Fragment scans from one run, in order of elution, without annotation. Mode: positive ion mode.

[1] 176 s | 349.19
mass,intensity
349.19,100.0
308.91,16.8
305.87,14.4
299.92,15.1
293.87,15.3
293.43,16.8
292.91,15.3
290.91,16.2
260.91,14.7
254.81,14.7
252.91,15.9
251.51,15.9
247.92,18.8
235.86,21.8

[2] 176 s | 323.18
mass,intensity
320.14,54.0
310.92,41.3
298.15,38.6
296.42,36.5
234.95,37.0
230.93,64.0
230.14,47.1
227.11,59.3
222.94,38.6
222.17,37.6
181.11,47.1
170.06,72.5
159.10,100.0
110.07,36.5

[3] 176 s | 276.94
mass,intensity
252.96,81.2
243.92,100.0
239.93,64.3
230.44,55.4
225.05,54.4
223.92,66.9
218.94,60.7
212.92,66.9
198.96,61.6
183.91,75.0
182.94,64.3
152.96,62.5
134.94,92.9
101.95,84.8

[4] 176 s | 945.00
mass,intensity
945.00,100.0
927.08,14.8
925.65,22.6
915.15,20.6
901.99,25.1
856.93,32.3
817.75,9.7
802.67,27.7
739.09,10.3
739.02,7.7
738.95,14.2
338.90,18.7
263.90,4.5

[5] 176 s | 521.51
mass,intensity
499.00,21.8
464.25,23.2
416.72,22.5
416.21,36.9
412.22,22.0
408.22,25.0
407.71,23.9
386.48,26.0
373.19,26.9
372.70,100.0
301.20,26.9
300.19,32.9
213.16,61.7
185.17,97.5

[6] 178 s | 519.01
mass,intensity
507.52,34.1
464.25,31.4
455.72,29.4
450.83,31.8
442.50,42.7
416.72,34.9
416.22,100.0
386.48,51.8
372.70,92.9
372.19,29.4
314.66,52.9
300.20,43.5
213.16,45.1
185.17,48.2

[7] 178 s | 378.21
mass,intensity
363.64,49.7
333.20,100.0
330.93,46.0
324.16,45.5
318.87,65.8
316.17,52.4
312.92,44.9
297.90,48.7
295.90,46.0
227.10,61.0
170.06,61.0
169.13,71.1
159.09,68.5
147.11,79.2

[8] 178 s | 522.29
mass,intensity
499.25,59.5
499.00,63.6
498.49,97.5
480.32,67.8
458.52,68.6
433.47,59.5
405.84,58.7
395.48,96.7
386.48,82.7
364.19,59.5
312.16,61.1
300.19,100.0
213.16,90.9
185.16,90.1

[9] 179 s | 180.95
mass,intensity
176.99,40.8
168.97,46.1
152.96,57.7
150.95,48.5
144.93,41.5
140.96,100.0
134.94,53.9
122.95,43.1
122.08,38.5
118.00,38.5
116.93,93.1
113.96,49.2
109.99,36.2
97.07,36.9

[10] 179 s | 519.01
mass,intensity
507.49,87.6
498.51,82.2
451.84,52.7
451.49,93.8
442.99,100.0
439.48,55.8
421.39,61.2
404.87,52.0
395.49,52.7
372.70,93.8
348.48,88.4
300.19,56.6
179.00,52.0
157.10,50.4

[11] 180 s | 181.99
mass,intensity
176.98,68.6
158.97,58.9
154.98,50.0
140.96,95.2
139.04,78.2
137.97,50.8
134.94,48.4
124.98,100.0
121.95,46.8
117.94,54.1
116.93,46.8
115.97,57.3
106.96,58.1
97.96,55.7

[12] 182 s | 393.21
mass,intensity
393.21,100.0
366.60,18.6
359.90,19.8
345.37,17.2
329.90,16.9
326.19,20.8
326.08,22.8
315.56,19.1
153.11,18.9
149.02,16.7
142.09,18.4
136.04,16.7
129.10,16.7
110.07,23.5

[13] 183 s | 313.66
mass,intensity
299.91,48.1
296.92,62.0
294.91,42.8
292.90,59.4
288.93,50.2
288.91,40.6
283.91,41.7
278.96,39.6
276.92,49.2
274.41,37.4
270.92,100.0
266.40,41.2
241.39,40.1
164.03,40.1

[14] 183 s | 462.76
mass,intensity
423.87,49.4
408.20,66.0
396.19,62.2
392.84,54.5
370.88,53.9
358.34,46.8
309.03,49.4
298.11,49.4
213.16,45.5
204.13,48.7
201.12,100.0
197.14,49.4
173.13,65.4
160.10,51.3

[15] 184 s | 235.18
mass,intensity
234.95,100.0
218.94,67.7
201.95,52.5
200.95,51.9
200.93,97.5
194.91,49.4
192.97,48.1
186.94,48.1
185.05,50.0
164.93,86.1
164.47,41.8
153.45,43.0
144.08,44.3
143.94,48.7

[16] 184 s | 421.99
mass,intensity
390.22,47.2
309.18,31.0
256.13,62.5
211.11,32.4
204.13,88.3
201.12,41.8
186.13,35.2
185.17,52.0
185.09,33.8
173.13,36.9
157.10,58.5
147.11,46.6
141.10,60.5
129.10,100.0

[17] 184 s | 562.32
mass,intensity
532.29,43.6
519.99,30.9
499.86,28.6
491.61,27.8
485.93,33.6
466.69,29.0
455.68,28.2
417.86,28.2
398.86,27.4
388.89,55.6
370.87,27.0
343.87,33.2
213.16,85.4
185.17,100.0

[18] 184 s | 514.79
mass,intensity
497.29,100.0
496.77,54.4
478.77,53.8
455.26,58.8
454.77,94.9
446.27,52.5
445.77,61.4
434.25,73.4
433.76,81.6
384.23,79.7
345.71,53.8
217.14,55.7
213.16,66.5
196.14,51.9

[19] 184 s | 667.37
mass,intensity
667.37,59.3
660.67,67.8
619.35,66.9
608.36,56.8
607.35,94.1
586.34,100.0
583.31,54.2
578.79,59.3
554.80,50.8
548.80,50.0
542.29,65.2
517.28,51.7
392.22,55.9
362.22,61.9

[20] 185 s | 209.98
mass,intensity
194.91,29.2
176.98,54.5
168.97,39.0
158.97,75.4
152.95,41.5
150.96,25.6
142.99,39.7
140.96,35.7
133.98,100.0
124.97,30.3
118.94,27.8
116.93,36.5
115.97,70.4
106.96,46.6

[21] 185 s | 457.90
mass,intensity
410.38,77.7
400.69,75.0
394.07,62.5
375.85,58.9
374.54,89.3
372.42,62.5
362.59,59.8
359.45,59.8
329.88,61.6
314.01,57.1
241.13,100.0
185.16,61.6
182.04,58.1
102.05,61.6

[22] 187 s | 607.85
mass,intensity
607.85,100.0
586.35,16.7
549.80,18.2
536.79,17.2
495.74,17.0
494.72,16.7
490.82,18.4
482.51,16.7
479.21,20.4
478.10,17.7
453.86,17.9
437.25,22.1
343.21,16.0
272.67,16.2

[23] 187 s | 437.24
mass,intensity
437.24,100.0
390.87,53.7
390.82,46.3
383.39,47.0
370.68,47.0
366.85,68.5
347.93,57.0
331.89,46.3
331.23,46.3
321.89,50.3
319.38,43.6
307.12,44.3
268.12,47.7
215.14,42.9

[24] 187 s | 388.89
mass,intensity
389.19,66.4
375.88,60.9
374.90,66.4
359.88,61.8
354.91,68.2
351.36,60.9
327.90,62.7
294.90,100.0
291.87,60.0
291.60,63.6
281.39,59.1
276.89,90.0
212.86,63.6
130.04,66.4

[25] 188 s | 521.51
mass,intensity
507.50,64.0
498.51,82.3
463.82,68.0
451.49,100.0
424.82,44.2
416.01,44.9
395.49,86.4
386.56,47.6
373.99,46.3
368.99,50.3
350.90,46.9
348.98,46.9
185.16,55.8
110.08,44.9

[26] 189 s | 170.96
mass,intensity
163.97,40.2
157.09,34.8
154.96,46.3
152.95,50.6
146.48,39.6
142.99,44.5
135.94,30.5
134.94,100.0
133.98,53.7
133.92,36.6
121.94,34.2
118.93,39.6
116.93,57.9
115.96,41.5

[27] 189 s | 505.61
mass,intensity
487.78,41.5
401.35,36.6
388.96,36.6
388.88,39.4
388.19,39.4
385.82,47.5
367.53,57.9
352.52,43.2
325.21,43.7
278.16,41.0
262.16,37.7
205.10,38.8
188.07,100.0
129.11,37.7

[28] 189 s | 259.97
mass,intensity
254.96,26.9
252.95,35.4
238.50,24.4
236.95,100.0
234.95,44.6
230.94,26.0
218.94,45.9
200.93,49.4
199.92,23.7
196.92,21.2
163.97,27.9
142.99,37.4
124.97,40.8
115.97,22.2

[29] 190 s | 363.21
mass,intensity
338.91,31.9
337.19,41.1
320.90,58.1
292.65,38.6
270.18,51.4
269.65,34.2
228.14,55.6
200.14,31.1
199.14,66.7
186.09,49.4
158.09,72.5
156.08,31.9
129.10,31.4
110.07,100.0

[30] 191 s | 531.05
mass,intensity
506.78,26.1
498.49,20.8
496.29,18.8
473.26,17.6
454.81,17.0
428.82,25.4
397.50,17.0
349.68,17.4
346.19,17.9
213.16,58.7
186.17,19.6
185.16,100.0
173.13,21.9
159.09,27.5

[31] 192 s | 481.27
mass,intensity
481.26,100.0
458.33,73.5
458.28,77.5
456.15,69.4
447.31,77.5
382.14,74.5
302.09,76.5
285.91,73.5
269.10,68.4
207.13,80.6
186.09,70.4
165.12,77.5
155.10,70.4
112.09,67.3

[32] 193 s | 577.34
mass,intensity
577.34,100.0
534.30,59.9
522.79,50.3
518.82,40.8
515.20,45.2
491.85,48.4
479.86,45.8
440.76,49.0
439.76,41.4
434.26,41.4
415.23,47.8
216.11,44.6
213.16,62.4
135.01,45.8

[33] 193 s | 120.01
mass,intensity
116.93,100.0
105.07,40.6
97.99,59.5

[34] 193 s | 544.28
mass,intensity
516.28,29.6
507.99,40.3
507.50,100.0
498.50,78.6
489.49,31.3
451.49,51.4
442.49,67.5
424.52,37.5
418.16,31.3
395.50,35.0
386.48,52.2
379.16,32.5
340.49,39.9
246.14,26.8

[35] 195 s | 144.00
mass,intensity
135.94,37.6
134.95,42.4
133.98,100.0
122.99,38.4
116.93,37.6
114.96,36.8
106.96,53.6
104.95,36.0
102.95,16.8
89.96,66.4

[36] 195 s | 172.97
mass,intensity
168.92,54.2
166.96,62.5
156.96,100.0
152.95,80.8
146.99,48.3
146.10,47.5
140.95,60.0
138.95,52.5
133.98,56.7
130.01,45.8
128.94,62.5
120.93,55.8
116.93,43.3
114.97,50.8

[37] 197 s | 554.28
mass,intensity
520.01,21.4
516.57,20.0
486.79,27.1
456.77,20.3
448.19,20.8
427.21,20.0
412.17,21.4
393.15,20.0
369.54,23.9
341.62,22.5
265.12,55.8
237.12,100.0
235.12,20.0
101.07,24.2

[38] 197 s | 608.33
mass,intensity
608.34,31.1
591.33,33.8
494.80,36.9
460.84,36.5
442.76,33.8
439.96,31.1
430.25,30.6
387.20,36.5
235.12,40.1
234.11,100.0
219.14,32.0
216.10,43.7
173.13,57.7
147.08,77.5

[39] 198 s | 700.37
mass,intensity
644.01,65.3
611.75,46.9
580.77,44.9
574.62,50.3
546.17,46.9
544.14,57.8
517.84,44.9
496.32,48.3
265.12,77.5
219.09,100.0
202.09,41.5
201.09,64.6
185.09,53.1
102.05,42.2

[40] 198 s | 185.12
mass,intensity
178.94,22.2
171.98,23.5
155.96,20.9
142.99,40.3
140.96,21.3
138.95,38.1
136.95,42.2
133.98,100.0
133.95,25.4
124.98,22.5
106.96,21.6
98.96,21.9
97.96,47.9
88.95,23.8

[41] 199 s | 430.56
mass,intensity
377.23,55.9
312.92,38.3
298.15,52.5
252.15,37.6
251.15,52.2
247.65,33.2
228.12,33.9
227.11,100.0
224.16,33.9
223.16,72.3
169.10,35.4
129.10,34.3
120.08,70.5
110.07,98.5

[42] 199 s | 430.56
mass,intensity
423.23,32.9
405.22,27.5
397.92,27.5
370.87,30.5
352.87,29.3
330.92,32.0
252.15,31.1
251.15,37.5
247.64,38.4
227.11,91.8
223.15,63.1
169.10,74.6
120.08,100.0
110.07,54.4

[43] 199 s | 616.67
mass,intensity
616.34,71.9
614.77,58.8
598.66,57.0
597.28,57.0
570.65,57.0
524.96,54.4
508.31,58.8
501.28,61.4
497.89,80.7
462.78,71.0
461.47,62.3
285.11,57.9
234.11,91.2
114.09,100.0

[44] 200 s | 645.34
mass,intensity
645.34,55.6
567.77,47.3
539.91,27.6
538.05,30.4
509.78,28.4
494.27,36.2
475.74,25.9
473.82,33.3
364.71,30.0
348.16,25.9
257.16,27.6
253.17,29.2
251.15,100.0
227.12,30.0

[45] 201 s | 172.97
mass,intensity
156.97,100.0
152.95,60.1
150.02,40.8
138.95,63.9
138.93,36.2
134.94,43.7
134.48,37.1
133.98,63.4
132.00,42.3
126.97,35.7
116.93,66.7
108.47,39.0
106.97,50.2
97.96,87.8

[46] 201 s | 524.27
mass,intensity
524.63,45.3
507.50,80.3
443.24,100.0
442.89,66.5
442.55,63.5
364.20,63.5
285.13,64.6
217.13,64.1
201.13,49.3
147.11,55.2
130.09,57.6
129.10,39.9
120.08,90.6
110.07,74.4

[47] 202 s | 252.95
mass,intensity
239.94,100.0
235.94,35.8
230.93,31.2
224.95,28.5
221.92,94.2
218.94,53.5
213.92,33.8
210.95,31.9
201.45,38.5
198.93,39.2
198.92,55.0
194.94,38.5
194.91,29.2
166.93,29.6

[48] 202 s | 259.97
mass,intensity
254.96,29.9
239.93,31.2
238.95,31.6
236.95,100.0
234.94,55.9
218.94,43.7
200.93,53.2
198.92,48.5
160.99,45.0
156.91,29.9
144.92,29.4
142.98,32.0
124.97,34.2
108.96,31.6

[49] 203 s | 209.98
mass,intensity
194.91,68.8
179.97,30.7
176.98,68.5
163.97,32.0
158.97,39.4
156.98,53.7
152.95,36.9
140.96,36.9
137.45,30.7
133.98,76.7
124.97,77.4
120.96,53.3
116.47,32.0
115.97,100.0

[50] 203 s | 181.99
mass,intensity
162.97,30.3
158.97,63.6
156.97,55.6
152.96,36.9
142.99,40.9
140.96,58.1
140.03,34.8
134.95,73.2
133.99,31.3
122.95,58.1
116.93,100.0
108.94,29.8
101.95,39.4
88.93,34.8

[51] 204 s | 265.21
mass,intensity
253.20,12.0
245.19,16.3
244.68,19.4
244.18,70.2
236.94,13.7
235.68,19.7
235.18,100.0
214.17,14.2
207.16,40.3
206.17,11.2
198.16,17.6
188.14,14.3
143.04,11.5
135.08,12.3

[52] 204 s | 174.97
mass,intensity
174.97,50.0
163.47,30.8
157.96,31.7
156.97,42.3
140.96,59.1
138.95,100.0
134.94,75.0
133.98,34.1
124.98,36.5
122.95,72.6
120.95,30.8
116.93,60.6
98.45,34.1
88.95,31.2

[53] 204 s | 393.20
mass,intensity
391.23,100.0
369.87,55.8
354.91,58.3
347.03,63.3
341.41,71.7
332.37,66.7
331.88,59.2
312.92,61.7
309.10,56.7
297.92,63.3
288.09,59.2
276.90,53.3
226.15,53.3
121.09,53.3

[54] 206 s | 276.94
mass,intensity
275.39,49.6
232.95,50.4
231.94,48.9
227.39,50.4
216.94,83.0
197.91,52.6
191.94,53.3
170.97,69.6
161.96,53.3
152.95,93.3
149.03,56.3
134.94,62.2
116.93,100.0
101.95,61.5

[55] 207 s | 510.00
mass,intensity
498.51,46.1
480.32,51.0
467.95,46.1
463.71,56.0
436.38,45.5
432.24,46.9
430.87,52.4
429.87,44.1
402.71,43.4
388.90,63.6
370.88,100.0
369.62,51.0
359.88,56.0
351.36,56.0

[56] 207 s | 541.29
mass,intensity
507.50,59.5
498.99,40.9
498.60,29.8
498.50,58.3
481.94,32.9
480.48,74.6
451.49,39.7
450.11,36.9
442.48,100.0
440.83,37.7
404.49,30.2
395.48,42.5
390.84,29.4
308.18,30.6

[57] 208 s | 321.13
mass,intensity
321.14,100.0
302.91,27.8
301.41,33.2
299.92,35.1
291.90,27.8
280.12,28.2
232.97,27.8
225.40,31.7
222.89,27.4
207.95,27.4
183.46,27.4
158.99,30.1
129.53,27.0
111.02,27.8

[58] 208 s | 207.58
mass,intensity
199.95,20.6
186.96,31.1
181.98,23.4
176.98,21.2
164.98,25.8
158.97,32.4
155.98,19.5
141.04,24.5
135.56,20.1
135.08,61.5
112.99,36.5
111.02,19.8
107.09,100.0
98.98,33.3

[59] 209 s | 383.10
mass,intensity
298.92,56.6
291.11,58.8
279.88,55.1
269.47,50.7
226.92,50.7
217.05,53.7
216.95,52.9
214.97,52.2
208.47,54.4
156.01,61.0
124.99,67.6
112.99,91.2
110.97,85.3
98.98,100.0

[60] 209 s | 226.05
mass,intensity
196.92,81.9
185.93,85.4
176.98,53.5
173.18,62.1
167.92,63.8
167.43,54.3
166.47,51.7
163.94,50.0
160.05,57.8
158.97,51.7
114.95,50.0
108.98,50.0
101.95,100.0
97.98,67.2

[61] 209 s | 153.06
mass,intensity
137.11,10.3
136.11,13.1
135.10,15.0
134.94,29.4
122.03,13.7
121.03,100.0
120.08,14.4
117.93,15.0
116.93,25.8
109.03,13.4
97.99,18.6
94.04,62.4
93.03,14.4
91.06,15.0

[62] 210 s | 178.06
mass,intensity
175.99,6.0
158.97,13.1
140.96,6.4
136.95,6.0
135.96,6.5
135.00,6.5
134.94,9.7
123.49,7.4
122.95,7.5
122.03,10.4
121.03,100.0
115.97,6.5
112.01,12.3
101.95,7.8

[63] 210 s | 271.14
mass,intensity
210.54,19.5
209.01,21.1
202.03,13.5
195.00,14.6
192.00,20.3
191.00,25.5
180.95,12.9
176.99,38.6
161.96,13.3
158.93,20.7
146.05,13.3
122.03,49.3
121.03,100.0
97.99,22.4

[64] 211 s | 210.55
mass,intensity
209.01,20.9
191.00,18.6
186.96,7.9
176.99,17.1
168.95,9.7
158.97,10.2
152.95,3.8
140.96,6.5
134.94,3.7
124.98,3.3
121.03,100.0
105.07,3.0
97.99,3.6
93.03,3.1

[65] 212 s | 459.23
mass,intensity
433.18,32.6
388.69,30.1
383.85,31.8
377.18,32.2
363.71,62.3
312.02,31.8
292.91,42.1
283.14,34.8
237.12,100.0
217.14,38.2
207.14,30.5
170.96,39.1
111.08,31.3
110.07,41.2

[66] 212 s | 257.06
mass,intensity
252.96,34.4
236.95,39.6
234.94,43.9
218.94,45.3
200.92,59.9
196.91,54.2
195.00,44.8
194.91,59.4
185.00,55.2
165.93,34.9
154.07,34.0
140.92,39.2
122.04,34.0
121.03,100.0

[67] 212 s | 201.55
mass,intensity
196.90,17.5
194.99,23.7
194.91,19.9
177.98,18.9
176.98,88.1
168.97,16.3
158.97,100.0
156.98,16.1
153.09,15.1
144.00,42.4
141.96,16.9
140.96,55.4
122.95,33.9
121.03,53.4

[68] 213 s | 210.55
mass,intensity
194.91,33.7
191.01,30.0
178.95,48.8
176.98,56.5
170.96,37.4
158.97,75.8
152.95,31.0
140.96,50.1
134.94,35.4
133.98,43.8
124.99,43.1
121.03,100.0
107.09,62.0
98.98,39.7

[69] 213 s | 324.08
mass,intensity
310.85,50.0
301.90,40.0
278.93,59.4
273.03,57.7
262.93,48.8
255.97,47.1
255.02,47.1
239.88,41.2
233.92,45.9
232.44,43.5
216.93,40.0
204.48,44.7
186.90,40.0
121.03,100.0

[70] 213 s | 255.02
mass,intensity
246.02,34.3
236.95,34.8
234.95,64.1
224.00,39.3
217.94,36.0
216.93,84.8
212.93,69.7
206.95,36.0
201.02,38.8
200.93,46.1
197.90,48.3
179.05,36.5
158.93,73.0
121.03,100.0

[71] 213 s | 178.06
mass,intensity
158.97,42.5
154.95,21.3
145.95,22.9
144.98,20.6
140.96,77.4
136.11,21.3
136.09,23.5
134.94,34.0
124.99,19.4
121.03,100.0
116.99,20.3
112.01,20.9
109.07,19.4
96.53,20.3

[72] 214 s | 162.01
mass,intensity
152.96,40.8
142.99,37.3
138.95,39.3
134.94,52.7
134.48,59.2
134.06,34.3
134.00,36.3
133.98,68.7
124.97,35.3
115.97,36.3
110.07,33.3
106.96,100.0
97.99,36.8
88.95,38.8

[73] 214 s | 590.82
mass,intensity
567.32,36.9
524.77,32.0
520.29,30.6
504.34,41.3
498.50,32.0
495.27,27.7
477.42,31.1
475.26,28.1
415.24,42.2
188.07,100.0
174.13,31.5
173.11,27.7
159.10,48.0
128.11,31.1

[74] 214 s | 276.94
mass,intensity
260.19,54.8
259.18,100.0
241.44,22.0
237.01,34.9
236.43,26.5
230.93,22.6
213.92,34.0
208.53,22.3
192.94,28.3
183.91,33.7
180.95,30.7
162.94,47.9
134.94,47.0
99.99,37.6

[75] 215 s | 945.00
mass,intensity
945.09,39.7
944.99,73.5
884.80,47.1
874.05,52.1
797.13,47.1
792.62,37.2
762.88,52.9
742.91,39.7
742.21,44.6
721.65,39.7
667.27,44.6
594.82,38.8
204.09,100.0
138.05,45.4

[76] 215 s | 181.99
mass,intensity
176.98,64.0
158.97,100.0
142.99,69.0
141.96,35.5
141.11,31.0
140.96,47.5
134.94,59.5
133.98,32.0
124.97,35.5
122.95,36.5
116.93,57.5
115.98,30.5
106.97,39.5
88.95,30.0

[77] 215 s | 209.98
mass,intensity
194.91,32.4
176.98,39.5
150.91,32.0
145.95,28.9
140.96,60.9
134.47,30.4
133.98,100.0
125.47,28.1
124.98,50.6
121.02,27.3
115.97,83.8
107.09,28.9
106.96,27.3
97.96,52.6

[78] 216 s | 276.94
mass,intensity
259.18,76.1
251.96,40.2
249.94,39.7
246.94,45.1
234.95,94.6
213.93,40.8
195.92,36.4
188.97,100.0
186.90,35.9
162.94,44.6
160.99,68.5
157.41,36.4
152.95,42.9
134.94,75.0

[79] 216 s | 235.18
mass,intensity
234.94,50.3
214.04,46.3
201.97,46.3
200.93,66.0
198.93,59.9
191.94,100.0
173.93,44.9
170.97,52.4
161.97,51.0
159.95,44.9
137.95,47.6
134.95,45.6
127.01,50.3
118.93,50.3

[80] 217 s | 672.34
mass,intensity
661.85,28.6
584.81,25.8
564.03,27.4
542.92,31.4
477.79,26.2
415.24,100.0
357.21,25.4
334.16,27.4
321.19,29.0
310.64,32.3
258.12,27.0
240.09,41.9
211.15,64.1
183.15,33.9

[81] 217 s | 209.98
mass,intensity
202.43,26.4
194.91,33.8
176.99,32.5
168.97,41.2
158.97,26.0
142.98,41.2
140.96,36.3
133.98,55.6
124.97,100.0
122.95,41.2
116.93,32.5
115.97,25.4
106.96,50.8
88.95,39.6

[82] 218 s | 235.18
mass,intensity
234.94,51.4
218.94,70.8
216.93,70.1
200.92,100.0
198.92,47.2
196.02,54.2
183.03,44.4
182.94,45.8
173.94,54.2
168.93,43.8
161.97,56.9
142.98,52.1
133.98,48.6
100.94,45.1

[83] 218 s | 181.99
mass,intensity
172.97,51.7
168.97,53.4
168.92,50.0
158.97,76.3
152.96,83.9
148.95,49.1
142.99,61.9
140.96,100.0
139.97,61.9
133.98,54.2
124.98,64.4
122.95,89.8
106.96,59.3
88.95,61.9

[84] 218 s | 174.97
mass,intensity
174.97,100.0
170.96,19.1
168.96,17.5
166.96,26.7
165.48,21.3
164.96,17.2
156.96,42.6
140.96,30.2
138.95,32.6
134.94,25.9
122.95,40.2
120.95,33.2
116.97,17.2
110.99,17.5

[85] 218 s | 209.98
mass,intensity
186.94,46.4
176.98,58.0
170.96,41.4
163.13,43.1
158.97,72.9
140.96,44.2
136.94,68.5
133.98,100.0
132.09,37.6
124.97,71.3
122.95,39.8
115.97,63.5
110.98,36.5
107.46,45.3

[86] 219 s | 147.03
mass,intensity
142.98,63.5
135.98,39.7
134.95,37.6
134.02,38.6
133.98,100.0
133.03,35.4
124.02,97.9
121.03,34.4
116.97,42.3
115.97,87.3
106.00,91.0
104.01,78.9
89.95,34.9
88.95,39.7

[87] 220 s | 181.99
mass,intensity
176.98,50.0
158.97,47.8
138.97,72.5
133.98,100.0
127.94,48.6
124.97,87.7
122.95,48.6
120.98,44.9
120.95,53.6
116.93,52.2
115.97,45.7
106.96,98.5
97.96,58.0
88.99,52.9

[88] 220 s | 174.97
mass,intensity
174.97,100.0
172.97,30.0
158.97,37.1
156.97,46.0
152.95,47.3
140.96,55.7
138.95,51.1
134.94,35.4
122.95,48.5
118.93,27.0
116.96,21.9
116.93,32.9
90.98,32.5
89.95,24.9

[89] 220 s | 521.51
mass,intensity
480.48,100.0
460.49,51.2
451.99,39.5
451.50,57.0
442.48,41.9
431.37,45.3
426.29,41.3
426.17,50.0
404.48,38.4
369.44,47.7
349.91,43.0
346.88,39.0
339.97,39.0
168.97,38.4

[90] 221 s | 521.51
mass,intensity
507.50,64.8
498.50,100.0
480.47,47.8
451.50,46.1
450.82,40.6
424.47,36.3
418.81,46.7
395.50,38.5
393.93,46.7
388.58,41.7
386.99,39.6
386.47,35.7
368.48,35.2
141.06,34.6

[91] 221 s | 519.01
mass,intensity
507.51,100.0
499.00,33.9
498.49,48.9
479.49,38.5
451.99,37.1
451.49,76.0
442.98,31.2
412.27,30.8
410.66,32.1
404.00,32.6
388.89,30.3
368.46,36.2
330.62,34.4
200.65,29.4

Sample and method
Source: Homo sapiens
Instrument: maXis
Preparation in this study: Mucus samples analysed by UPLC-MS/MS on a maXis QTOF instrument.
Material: sinus mucus
Study: CF sinusitis samples
Repository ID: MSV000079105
